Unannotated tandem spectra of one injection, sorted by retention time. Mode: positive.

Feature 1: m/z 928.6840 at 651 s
#Product m/z	Intensity
928.6910	100
927.1638	7
926.9636	7
926.6649	14
924.7509	7
911.4087	7
870.6794	7
866.6563	8
846.5715	11
783.9708	9
756.4941	13
741.4519	9
629.4649	11
625.8671	13
612.9085	10
583.0707	6
559.0422	9
530.2853	9
489.4322	9
411.8864	7
402.2801	8
391.2537	13
391.0072	6
380.1945	12
363.1811	7
362.1978	11
362.1674	17
345.1473	11
334.1797	9
323.1373	10
306.0202	13
305.2141	14
301.1747	9
288.1816	7
214.9127	9
175.9634	12

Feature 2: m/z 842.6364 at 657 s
#Product m/z	Intensity
842.6432	100
840.6982	19
840.6407	16
840.5867	19
840.5093	11
840.3682	12
839.5175	12
821.3798	11
805.0295	8
786.6531	12
779.9614	12
776.0355	9
740.0782	17
737.9913	12
730.9474	8
728.5187	9
720.9787	14
717.0851	13
665.9953	11
651.5126	8
603.3491	8
572.3617	13
538.3634	11
477.3015	8
475.2018	14
469.2130	8
439.2188	12
367.2089	12
331.1580	12
310.2282	12
301.0597	11
280.0200	13
249.2856	14
236.0278	10
190.8993	14
131.0840	12

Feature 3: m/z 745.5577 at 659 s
#Product m/z	Intensity
745.5553	100
743.5961	10
743.5013	7
742.5087	5
739.7239	2
724.8007	8
701.5828	4
689.6140	3
659.5246	3
659.2639	5
639.0839	3
636.4716	3
635.4447	9
634.4221	20
633.4293	25
594.1440	5
579.9750	4
523.3254	3
522.3008	9
521.3140	13
463.2780	6
433.4563	3
395.0536	4
392.2846	5
337.2299	5
331.1383	3
326.2085	4
325.2166	4
286.9919	4
117.9588	5

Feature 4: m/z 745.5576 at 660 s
#Product m/z	Intensity
745.5564	100
743.7473	2
743.6752	3
743.5322	5
742.4197	2
741.5670	3
725.1727	5
694.5068	2
635.4442	5
634.4346	12
634.3774	3
633.4327	27
609.4904	3
523.3345	2
523.2800	3
522.3126	2
522.0651	2
521.3083	10
521.2452	2
505.3474	5
485.3061	2
463.2983	4
409.1757	4
391.1714	3
390.1841	2
347.2102	4
334.9770	2
303.2316	3
291.2148	3
249.0964	3
239.0597	3
234.1469	3
228.9775	2
222.0478	4
215.0477	3
117.9562	3

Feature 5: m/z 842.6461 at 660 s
#Product m/z	Intensity
842.6550	100
840.6129	18
838.5634	5
812.6190	4
783.1890	3
772.9398	3
764.7833	3
734.9641	3
731.7023	3
731.5464	5
731.5097	8
730.5177	5
728.2344	4
637.0330	4
619.4653	4
618.4225	5
616.4215	3
594.9189	5
577.4724	3
576.2685	3
521.3263	3
506.9694	5
505.3102	4
467.2831	4
443.2271	3
442.0978	6
437.1689	5
429.2341	4
400.8901	3
363.0221	5
339.2935	4
337.1461	3
335.1703	3
301.2172	4
242.0030	4
236.0269	3

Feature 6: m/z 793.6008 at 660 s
#Product m/z	Intensity
793.5903	100
791.4916	7
790.6093	6
760.5715	14
757.0043	6
733.4848	7
727.5211	11
708.6486	6
706.1490	11
657.3492	8
621.4889	15
621.4413	7
611.4902	14
609.4998	5
602.0247	6
600.5253	9
599.5180	19
599.4304	5
576.5092	8
513.3549	36
491.3658	7
477.0955	6
473.1622	7
466.1369	6
462.0165	13
297.8556	6
236.0292	7
185.0054	9

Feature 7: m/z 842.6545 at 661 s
#Product m/z	Intensity
842.6437	100
840.6405	23
840.5774	4
839.5419	4
823.5715	4
785.5665	5
783.5176	4
773.0387	4
762.9755	5
736.3062	3
733.5124	4
732.5518	3
731.5797	5
731.5082	4
731.4726	6
730.5665	7
730.5089	6
728.5436	4
728.4437	4
707.1492	5
678.9926	6
623.4332	4
622.3570	6
621.4636	4
575.5085	5
573.3302	5
549.4126	3
546.1686	6
504.2210	3
471.1820	5
457.9781	3
395.1646	5
369.0939	3
348.9647	5
339.2826	3
272.0181	3

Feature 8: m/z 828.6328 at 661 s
#Product m/z	Intensity
828.6268	92
761.5787	10
716.6331	10
716.5491	9
619.4915	9
575.4718	16
575.4197	34
555.3868	9
554.2890	9
550.0471	10
546.1314	7
545.0768	8
535.3867	7
530.3088	12
481.3378	7
415.2438	10
400.1471	7
393.3159	9
393.2917	7
391.2822	100
391.2420	11
378.2425	8
371.1520	11
350.2089	8
319.2626	13
278.1090	8
267.1801	12
265.0690	12
240.0744	11
227.9594	14
222.1594	19
207.1351	39
185.9941	12
170.0927	11
142.9477	13
139.0683	12

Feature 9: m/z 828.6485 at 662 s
#Product m/z	Intensity
820.8125	14
782.0639	15
753.0347	16
750.5814	20
717.5331	27
716.5189	19
691.0266	33
576.5201	20
575.4996	15
575.4500	27
575.3976	36
474.2744	25
464.3012	15
419.2363	21
419.0263	22
393.3278	20
392.3478	24
392.3039	69
392.2703	26
391.2876	100
389.0494	15
378.2610	41
355.1195	19
353.2532	21
349.2021	22
341.2521	17
341.0523	20
323.1273	22
308.1852	15
298.9504	19
279.1502	28
275.1217	18
236.0650	33
223.1658	36
111.0379	38
101.0763	27

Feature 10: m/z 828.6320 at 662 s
#Product m/z	Intensity
828.6287	100
826.3816	3
825.2758	3
789.0895	3
788.9747	4
786.9860	4
761.0192	6
747.5540	3
717.5198	7
717.4916	6
696.4946	4
643.0107	3
628.4988	4
613.0104	3
588.4441	4
576.4407	5
575.4115	11
519.3649	6
464.3106	4
440.2197	5
392.2877	21
391.2791	44
378.2350	5
355.0680	3
349.2279	4
279.1553	6
267.1537	3
255.0193	5
254.8944	4
236.0378	5
228.1423	5
223.1615	5
222.1587	10
195.0014	5
194.1219	6
151.0690	6

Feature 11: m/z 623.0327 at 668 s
#Product m/z	Intensity
623.0293	100
619.3723	8
619.3413	7
558.0166	14
541.0133	10
540.0051	76
539.9474	9
517.9986	7
499.0011	7
488.3905	9
479.0349	9
478.0029	15
477.9722	16
477.0036	9
476.0141	13
457.9785	13
455.9930	27
417.9774	9
415.9848	17
413.9771	14
395.9891	7
393.9650	16
351.9571	10
333.9588	11
331.9583	17
329.9554	12
310.0069	9
290.9063	7
287.9450	8
267.9632	7
248.9737	7
247.9603	7
247.9311	8
212.9103	8
182.9680	7
168.0021	10

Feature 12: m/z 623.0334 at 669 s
#Product m/z	Intensity
623.0288	100
558.0197	40
541.0205	22
540.0035	89
497.9807	7
493.9210	7
478.9998	7
477.9913	33
475.9912	36
471.1006	7
456.9851	9
455.9930	10
455.8949	6
415.9736	13
413.9749	12
394.0322	6
393.9713	8
373.9702	6
352.9446	7
351.9562	15
351.9229	8
334.9377	9
331.9579	21
329.9594	11
310.9385	7
306.9354	9
291.9366	9
290.9256	7
289.9314	11
271.0187	9
268.9304	6
266.9271	6
228.9118	6
206.9657	6
186.9596	7
168.0026	16

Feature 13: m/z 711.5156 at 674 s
#Product m/z	Intensity
709.5464	6
709.5081	10
709.1548	5
708.1508	6
675.0410	6
666.9712	6
645.5389	7
644.5381	30
643.5251	100
611.5337	10
611.4766	5
608.3996	13
607.3852	7
602.9675	9
587.9493	6
575.2696	9
551.3393	9
496.2628	12
495.2684	6
290.9533	12
213.1076	14

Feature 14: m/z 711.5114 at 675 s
#Product m/z	Intensity
709.5056	12
709.3981	14
709.1591	7
707.4894	11
663.4391	5
653.5545	10
645.5709	7
644.5374	40
643.6096	7
643.5313	100
643.3820	9
632.4437	10
610.4040	10
609.4066	10
607.3973	12
552.3237	5
551.3256	26
328.2281	10
296.1142	12
261.1548	13

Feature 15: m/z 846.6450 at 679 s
#Product m/z	Intensity
846.6467	100
844.6767	4
844.5768	6
844.0226	10
843.5229	7
829.4141	3
822.8939	6
821.0525	5
787.6099	4
783.4479	8
735.5427	11
734.7704	4
734.5214	5
734.4315	7
721.4774	5
697.3243	6
696.4989	3
659.2757	7
646.9298	7
635.4352	4
604.4523	7
600.5017	6
522.3190	4
474.1945	7
439.2352	7
398.8210	6
377.2632	5
323.9787	5
227.0282	5
219.0654	9
212.1315	7
209.1021	4
187.1431	9
184.0682	4
161.0990	8
115.9579	5

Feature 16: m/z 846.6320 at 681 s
#Product m/z	Intensity
846.6407	100
844.6066	8
844.0519	9
844.0057	14
843.6655	7
843.5208	7
828.9651	8
824.0204	10
821.1415	14
806.9545	12
797.7534	9
777.2213	12
737.5164	6
735.5921	12
735.5226	7
735.4683	6
734.5349	13
734.4658	9
720.0131	8
687.4776	16
617.5439	10
605.4374	8
604.4700	10
580.2849	9
532.3775	12
530.0342	9
518.3527	5
503.0227	9
353.0130	8
325.1925	14
314.2292	15
299.0726	8
261.1685	6
184.0880	9
183.9152	15
176.9751	9

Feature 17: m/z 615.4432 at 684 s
#Product m/z	Intensity
615.4432	100
613.8976	18
609.5987	7
582.3063	16
547.2916	13
546.9948	13
330.2805	26
325.1154	18
281.1774	12

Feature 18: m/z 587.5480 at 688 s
#Product m/z	Intensity
587.5530	100
585.5535	2
578.1309	2
543.3250	3
543.2694	4
475.9917	3
444.1475	3
169.0028	4

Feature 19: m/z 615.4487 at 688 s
#Product m/z	Intensity
615.4501	100
613.2387	16
595.5049	19
577.0573	16
547.3250	6
544.9530	8
536.9882	10
531.8940	6
530.0237	17
413.3800	18
395.3289	8
386.3508	13
283.2852	9

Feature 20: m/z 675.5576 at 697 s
#Product m/z	Intensity
673.8206	9
673.5353	100
672.5233	21
671.9323	9
631.4263	20
627.5309	8
613.5728	14
589.3451	14
567.0271	13
565.4447	7
563.5253	11
561.4169	11
561.3567	12
525.2956	13
449.3105	10
386.3503	20
236.2381	14
158.9618	23
150.0943	14
109.0758	21

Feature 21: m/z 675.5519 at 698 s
#Product m/z	Intensity
675.5519	100
673.5758	9
673.5317	36
673.4871	7
673.4460	6
644.9747	7
641.8948	9
633.4226	10
631.4250	9
628.4131	11
627.9288	7
615.4802	6
588.5475	7
567.5002	4
564.4127	5
563.4252	7
563.3467	6
562.4020	8
561.4177	4
450.3022	12
395.0192	6
381.2350	6
194.0506	9

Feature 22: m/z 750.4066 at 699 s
#Product m/z	Intensity
748.4863	2
716.5124	2
713.3936	3
712.3798	16
711.5316	2
711.3768	48
710.3870	48
710.2270	2
709.5513	3
709.3793	100
709.2468	2
694.3484	3
522.2269	2
471.7284	3
447.1571	3
362.3340	3
245.2276	2
203.1421	3

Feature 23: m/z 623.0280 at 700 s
#Product m/z	Intensity
623.0326	100
621.3455	11
620.6147	14
620.4050	11
560.0356	9
559.0162	12
558.0187	47
553.0219	9
540.0022	63
494.0090	18
477.9890	12
477.9304	9
476.0023	21
475.9709	17
458.0225	10
457.9720	13
455.9777	17
413.9774	34
412.9746	11
395.9619	8
393.9445	12
368.3627	9
362.1985	7
357.9544	9
351.9647	30
333.9445	9
315.3085	9
297.2755	8
290.9843	10
290.9185	9
269.9409	14
265.9355	18
229.9173	22
227.9870	13
227.9353	11
134.9819	13

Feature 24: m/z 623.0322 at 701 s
#Product m/z	Intensity
623.0291	100
620.3630	8
576.3476	10
559.0109	10
558.0157	44
541.0017	12
540.0028	70
539.9494	9
478.9826	10
477.9797	45
476.0123	9
475.9668	18
459.0034	9
456.9977	9
455.9839	10
416.9511	9
416.9221	8
411.9914	8
395.9635	9
393.9902	11
393.9582	27
378.9734	12
373.9577	14
353.9491	9
351.9520	13
338.3196	11
331.9432	10
311.9583	15
310.9998	10
292.9171	19
290.9942	8
269.9205	9
252.9264	14
248.9124	9
190.9661	9
125.9927	38

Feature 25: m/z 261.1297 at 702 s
#Product m/z	Intensity
261.1333	100
227.6331	6
220.1813	16
210.8603	5

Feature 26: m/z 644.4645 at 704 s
#Product m/z	Intensity
644.4720	100
600.4338	9
588.8779	14
509.9556	12
429.2806	11
355.1367	12
341.2086	17
325.2844	11
207.0983	12

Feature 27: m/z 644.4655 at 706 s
#Product m/z	Intensity
644.4716	100
642.5054	7
641.4094	9
641.3605	7
603.0110	8
599.1448	7
562.9148	10
512.1519	7
382.8558	16
374.0168	9
362.3510	12
338.7971	9
167.9919	12
157.1955	5

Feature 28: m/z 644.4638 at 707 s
#Product m/z	Intensity
644.4654	100
642.6719	7
641.4865	3
577.1072	7
545.3654	5
519.0535	11
516.3474	8
297.2747	16
117.9646	9

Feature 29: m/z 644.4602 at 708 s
#Product m/z	Intensity
644.4565	100
641.4550	23
641.3218	5
640.4142	11
601.5402	4
579.4839	8
561.4995	10
555.7329	5
521.3782	4
519.9198	4
389.2318	8
385.2680	7
384.3390	9
363.3620	5
363.0420	4
362.3333	8
323.2929	6
245.9955	7
222.9111	5
216.9375	5
120.9695	10

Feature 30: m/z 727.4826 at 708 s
#Product m/z	Intensity
727.4841	100
725.8236	12
725.4954	11
725.4651	9
725.1835	12
725.1344	9
724.8245	9
707.5153	3
686.4364	7
685.4261	3
685.3796	4
644.9932	4
620.3921	5
617.9897	5
584.4494	6
561.4877	9
518.9066	2
424.9622	5
421.7287	5
415.2273	4
395.3382	3
351.2278	4
226.9553	6
184.8744	4

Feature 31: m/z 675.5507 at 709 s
#Product m/z	Intensity
673.5518	74
673.3965	39
672.6945	31
672.4639	40
672.4032	78
632.0663	57
630.6071	39
629.6031	38
591.9796	70
575.5003	100
564.4363	32
563.4423	80
508.4478	28
306.1446	34
305.0835	49

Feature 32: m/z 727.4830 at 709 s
#Product m/z	Intensity
727.4788	100
725.8352	3
725.5018	11
725.4687	8
725.1715	14
724.9342	2
724.8350	3
724.6794	5
723.8947	4
714.0540	4
689.0294	5
686.4469	7
686.3752	3
685.4275	9
670.6226	3
668.4755	4
657.0004	4
641.4226	4
603.4158	5
591.4597	2
588.5447	4
584.3855	3
567.2634	2
520.3160	4
514.9677	3
453.2961	5
388.9673	4
380.3250	3
371.2412	3
357.1724	5
353.0032	2
329.2181	7
301.1882	4
293.1230	3
253.0411	3
216.1328	6

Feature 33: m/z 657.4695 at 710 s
#Product m/z	Intensity
657.4719	100
655.3054	9
655.2482	9
590.9366	16
589.9910	13
539.9227	15
523.2328	12
517.3490	13
516.8363	16
458.8038	7
457.2378	5
330.9819	22
201.1846	17
117.0939	16

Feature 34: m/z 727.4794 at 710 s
#Product m/z	Intensity
727.4788	100
725.8464	5
725.5078	6
725.3961	6
725.1564	7
724.8328	15
724.2861	4
710.7150	2
702.9641	3
688.4611	4
686.9771	2
686.4336	4
685.4880	10
685.4356	6
681.4449	4
679.0831	3
667.4332	7
662.4468	3
657.9625	5
631.1343	2
627.8892	4
591.1229	3
591.0775	3
580.3598	4
564.9984	2
534.3292	3
495.9237	6
461.2478	4
451.2245	4
421.2121	6
337.9676	7
269.2554	3
190.0196	5
184.0748	3
128.9928	5
120.9605	7

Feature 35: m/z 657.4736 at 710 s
#Product m/z	Intensity
657.4695	100
655.9208	8
655.2648	8
654.6497	5
613.9625	10
589.2416	4
588.9982	5
516.3423	9
447.2930	9
376.1238	6
239.1187	6
226.9556	9
162.9131	14

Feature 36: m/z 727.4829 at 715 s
#Product m/z	Intensity
727.4821	100
725.7600	1
725.6722	2
725.4948	8
725.1702	6
724.9029	1
715.9292	1
687.4731	1
686.4282	3
685.4297	3
684.6166	1
683.5214	1
681.4360	2
646.6218	3
642.3818	2
620.9888	1
590.9891	1
572.0262	2
571.2275	2
568.6306	2
532.3044	2
511.3071	3
504.9540	2
498.2890	1
489.1255	4
455.2426	2
441.1860	1
385.0096	2
298.0568	1
226.9565	3
203.1348	3
164.0125	3
95.0957	3

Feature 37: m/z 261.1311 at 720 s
#Product m/z	Intensity
261.1302	100
228.8879	5
221.1122	5
220.1552	4
215.0884	8
203.1566	5
202.8561	8
174.8641	7
161.0962	4
137.0713	8
134.0834	5

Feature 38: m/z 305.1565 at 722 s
#Product m/z	Intensity
305.1575	100
303.1428	19
233.8913	7
188.1492	10

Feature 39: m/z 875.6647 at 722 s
#Product m/z	Intensity
875.6578	100
873.6917	5
873.6305	11
873.1520	8
872.1752	4
838.9653	8
833.0577	10
805.5880	4
790.0082	5
764.5472	11
748.4847	9
727.4875	16
687.4270	9
637.9827	6
595.4243	8
541.1174	9
457.2268	6
443.2112	9
310.9742	13
307.0746	12
270.9783	10
184.0773	4

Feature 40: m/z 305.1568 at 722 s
#Product m/z	Intensity
305.1571	100
303.2067	6
259.9424	9

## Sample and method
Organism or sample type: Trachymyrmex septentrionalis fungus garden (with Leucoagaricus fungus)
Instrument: maXis
This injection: latitude and longitude as deposited: 33.08 N, 81.77 W; method: UPLC C18 reversed phase, maXis Q-TOF, ESI positive; material: fungus garden; extract: dichloromethane-methanol 2:1; health: healthy; setting: Georgia (colony collection site)
Title: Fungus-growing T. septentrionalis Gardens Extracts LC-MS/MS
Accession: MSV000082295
